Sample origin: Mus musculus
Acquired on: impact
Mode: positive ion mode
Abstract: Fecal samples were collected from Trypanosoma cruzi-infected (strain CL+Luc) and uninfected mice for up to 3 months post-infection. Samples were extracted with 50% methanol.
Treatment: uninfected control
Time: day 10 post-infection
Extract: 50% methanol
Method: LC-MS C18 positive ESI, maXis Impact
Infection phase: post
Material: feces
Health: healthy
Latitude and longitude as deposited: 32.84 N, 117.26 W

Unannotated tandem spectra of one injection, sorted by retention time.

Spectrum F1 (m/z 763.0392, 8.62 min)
INTENSE [>40%]: m/z 117.0963 175.1363 759.5131 760.0159
MODERATE [10-40%]: m/z 99.0864 103.0442 108.0921 115.0805 157.1080 157.1267 233.1761 389.2602 637.3904 695.4169 753.4679 759.0182 759.8523 760.5264

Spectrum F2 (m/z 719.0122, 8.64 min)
INTENSE [>40%]: m/z 103.0442 117.0959 157.1247 175.1375 186.1285 233.1794 389.2543 447.2981 491.2848 665.4130
MODERATE [10-40%]: m/z 99.0871 115.0808 157.1093 161.0837 313.2006 375.2011 433.2449 549.3286

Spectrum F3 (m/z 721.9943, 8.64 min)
INTENSE [>40%]: m/z 117.0961 175.1367 233.1773 389.2540 549.3267
MODERATE [10-40%]: m/z 99.0856 115.0795 133.0897 157.1092 157.1274 186.1283 331.2130 375.2017 433.2407 447.2924 491.2830 607.3708 665.4084

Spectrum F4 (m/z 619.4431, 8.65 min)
INTENSE [>40%]: m/z 115.0794 117.0962 175.1378 389.2530
MODERATE [10-40%]: m/z 87.0499 89.0668 99.0859 108.0917 133.0914 144.0812 157.1274 233.1778 447.2942 481.2604 505.3387 539.3094 540.0045 597.3480

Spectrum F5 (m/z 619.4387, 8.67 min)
INTENSE [>40%]: m/z 117.0958 157.1288 175.1369 331.2139 389.2533 447.2961
MODERATE [10-40%]: m/z 87.0488 89.0661 99.0843 115.0769 133.0892 177.1162 233.1776 481.2598 505.3351 540.0027 563.3785 597.3506

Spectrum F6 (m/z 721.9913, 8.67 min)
INTENSE [>40%]: m/z 117.0961 157.1272 175.1365
MODERATE [10-40%]: m/z 99.0863 103.0440 115.0807 157.1092 186.1268 233.1782 331.2072 375.2055 389.2572 447.3008 491.2893 549.3297 579.3730 607.3760 665.4097

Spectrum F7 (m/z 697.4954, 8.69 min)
INTENSE [>40%]: m/z 117.0955 133.0900 175.1376 233.1769
MODERATE [10-40%]: m/z 87.0503 99.0851 115.0801 117.0584 157.1073 157.1255 389.2160 389.2525 447.2560 447.2918 505.3018 563.3450 621.3899 679.4284

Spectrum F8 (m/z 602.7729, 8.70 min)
INTENSE [>40%]: m/z 117.0963 133.0899 175.1370 233.1811 389.2523 447.2938 505.3363
MODERATE [10-40%]: m/z 87.0491 89.0641 115.0797 177.1158 313.2003 331.2085 375.2209 437.2381 491.3105 553.3206 563.3832

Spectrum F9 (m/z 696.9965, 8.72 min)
INTENSE [>40%]: m/z 117.0959 175.1362 233.1779 621.3859
MODERATE [10-40%]: m/z 87.0497 99.0859 115.0798 157.1267 313.1982 389.2202 389.2553 447.2555 447.2975 505.2990 505.3366 563.3604 670.4547 679.4286

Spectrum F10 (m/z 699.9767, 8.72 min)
INTENSE [>40%]: m/z 117.0958 157.1084 175.1360 389.2178 389.2563 447.2578 447.2951 505.3042 563.3427 621.3825 679.4249
MODERATE [10-40%]: m/z 99.0856 117.0599 184.0772 186.1289 233.1783 313.2012 670.4552

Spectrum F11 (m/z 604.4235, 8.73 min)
INTENSE [>40%]: m/z 117.0956 447.2941
MODERATE [10-40%]: m/z 89.0653 99.0846 133.0913 157.1239 175.1386 177.1159 233.1807 313.1989 331.2129 389.2497 437.2424 495.2755 505.3363 549.3570 553.3175 563.3792

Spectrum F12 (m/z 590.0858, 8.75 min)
INTENSE [>40%]: m/z 117.0955 313.1970 389.2500 393.2111 447.2973 505.3339 567.3348
MODERATE [10-40%]: m/z 87.0501 133.0890 157.1264 166.0973 175.1365 233.1784 331.2122 371.2406 411.2512 563.3726 585.3705

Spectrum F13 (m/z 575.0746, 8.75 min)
INTENSE [>40%]: m/z 117.0960 175.1378 313.1979 447.2924 505.3353
MODERATE [10-40%]: m/z 89.0653 99.0855 157.1261 177.1163 233.1772 331.2134 349.1859 371.2435 389.2466 407.2303 465.2690 476.2976 523.3068

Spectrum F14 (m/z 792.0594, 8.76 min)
INTENSE [>40%]: m/z 117.0954 175.1366 233.1783
MODERATE [10-40%]: m/z 87.0498 99.0855 103.0447 108.0914 115.0798 157.1077 157.1264 186.1288 389.2535 405.2135 447.2955 505.3333 521.2941 695.4197 753.4583

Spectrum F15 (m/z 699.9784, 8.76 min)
INTENSE [>40%]: m/z 117.0964 157.1273 175.1383 233.1784 389.2495 447.2962 505.3325 563.3716 621.3900
MODERATE [10-40%]: m/z 87.0494 99.0855 117.0595 175.1012 313.2004 331.2138 371.2454 679.4193 698.4556

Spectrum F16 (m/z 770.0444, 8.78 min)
INTENSE [>40%]: m/z 117.0954 175.1369 233.1785
MODERATE [10-40%]: m/z 99.0859 103.0444 115.0804 157.1263 313.1997 389.2541 447.2940 477.2672 505.3345 535.3077 563.3807 593.3524 651.3918 709.4397 767.4807

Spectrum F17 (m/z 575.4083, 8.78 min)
INTENSE [>40%]: m/z 117.0956 133.0901 175.1357 233.1788 331.2072 349.1874 389.2477 390.2566 447.2894 505.3320
MODERATE [10-40%]: m/z 87.0500 157.1258 176.1416 313.1999 407.2276 465.2668 523.3088 563.3749

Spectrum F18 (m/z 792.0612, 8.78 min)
INTENSE [>40%]: m/z 117.0951 175.1359 233.1770
MODERATE [10-40%]: m/z 87.0497 99.0860 108.0904 115.0798 157.1076 157.1253 186.1285 215.1475 313.1981 389.2546 447.2926 505.3351 637.3828 695.4270 788.5372

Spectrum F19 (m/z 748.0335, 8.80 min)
INTENSE [>40%]: m/z 117.0962 175.1372 233.1782 744.8488 745.1836 745.5147
MODERATE [10-40%]: m/z 99.0855 103.0441 115.0794 157.1263 186.1280 389.2548 433.2427 447.2964 491.2835 607.3660 665.4058 745.8490

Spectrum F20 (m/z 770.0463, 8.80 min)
INTENSE [>40%]: m/z 99.0857 117.0958 157.1254 175.1371 233.1780 767.4895
MODERATE [10-40%]: m/z 87.0495 103.0445 115.0793 186.1274 205.1119 389.2520 419.2235 447.2965 505.3373 535.3077 651.3888 709.4357

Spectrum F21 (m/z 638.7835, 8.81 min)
INTENSE [>40%]: m/z 117.0966 133.0905 175.1384
MODERATE [10-40%]: m/z 87.0495 89.0642 99.0863 115.0792 157.1260 166.0938 176.1409 177.1181 233.1793 389.2518 419.2629 447.2986 491.3196 505.3388 563.3710

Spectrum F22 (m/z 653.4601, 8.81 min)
INTENSE [>40%]: m/z 117.0956 133.0913 175.1378 233.1789
MODERATE [10-40%]: m/z 87.0499 89.0653 99.0861 115.0802 157.1245 177.1171 389.2506 447.2934 477.2902 505.3347 535.3329 563.3763 621.4152 641.3740

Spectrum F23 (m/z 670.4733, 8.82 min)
INTENSE [>40%]: m/z 117.0960 175.1377 233.1789 389.2534 447.2939 505.3349 563.3763
MODERATE [10-40%]: m/z 99.0858 115.0801 133.0900 186.1283 291.2195 313.2003 331.2112 371.2434 506.3455 564.3789 621.4237

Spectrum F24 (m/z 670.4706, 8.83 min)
INTENSE [>40%]: m/z 117.0959 175.1372 313.2030 389.2535 447.2949 505.3376 563.3768 621.4203
MODERATE [10-40%]: m/z 87.0496 115.0806 157.1064 157.1271 186.1283 233.1787 331.2130 371.2440 506.3419 622.4210

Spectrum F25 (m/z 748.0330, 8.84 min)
INTENSE [>40%]: m/z 117.0953 175.1372 744.8478 745.1796 745.5109
MODERATE [10-40%]: m/z 99.0861 103.0435 115.0804 133.0892 157.1092 157.1269 186.1281 233.1777 389.2505 447.2958 607.3701 744.5040 745.8483

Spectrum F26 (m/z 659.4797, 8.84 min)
INTENSE [>40%]: m/z 117.0958 175.1367 389.2535 447.2955 505.3371
MODERATE [10-40%]: m/z 87.0488 99.0855 108.0913 115.0802 157.1258 176.1398 177.1164 233.1775 313.2029 331.2097 448.2975 563.3784 621.4232

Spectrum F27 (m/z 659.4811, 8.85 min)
INTENSE [>40%]: m/z 99.0859 117.0958 175.1364 389.2515 447.2947 505.3368 563.3785
MODERATE [10-40%]: m/z 87.0497 103.0434 108.0911 115.0797 133.0906 157.1259 233.1785 313.1983 331.2114 448.3029 621.4183

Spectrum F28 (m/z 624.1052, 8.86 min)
INTENSE [>40%]: m/z 622.0280
MODERATE [10-40%]: m/z 117.0964 133.0895 175.1357 389.2512 447.2967 505.3384 540.0055 563.3772 621.4177
FAINT [<10%]: m/z 87.0488 99.0854 157.1258 233.1788 313.1985 331.2125 437.2367 611.3721

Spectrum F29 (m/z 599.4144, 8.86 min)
INTENSE [>40%]: m/z 117.0964 175.1381 596.0586 596.3952 596.7277
MODERATE [10-40%]: m/z 89.0645 99.0852 103.0441 115.0813 133.0915 233.1767 331.2118 363.1661 389.2503 447.2936 505.3375 597.0603 597.4025

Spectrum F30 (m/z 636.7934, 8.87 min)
INTENSE [>40%]: m/z 117.0958 133.0904 175.1369 389.2551 447.2945 505.3372 563.3770
MODERATE [10-40%]: m/z 87.0490 89.0649 99.0854 115.0783 177.1164 233.1778 313.2012 426.2512 481.2620 539.3041 611.0641
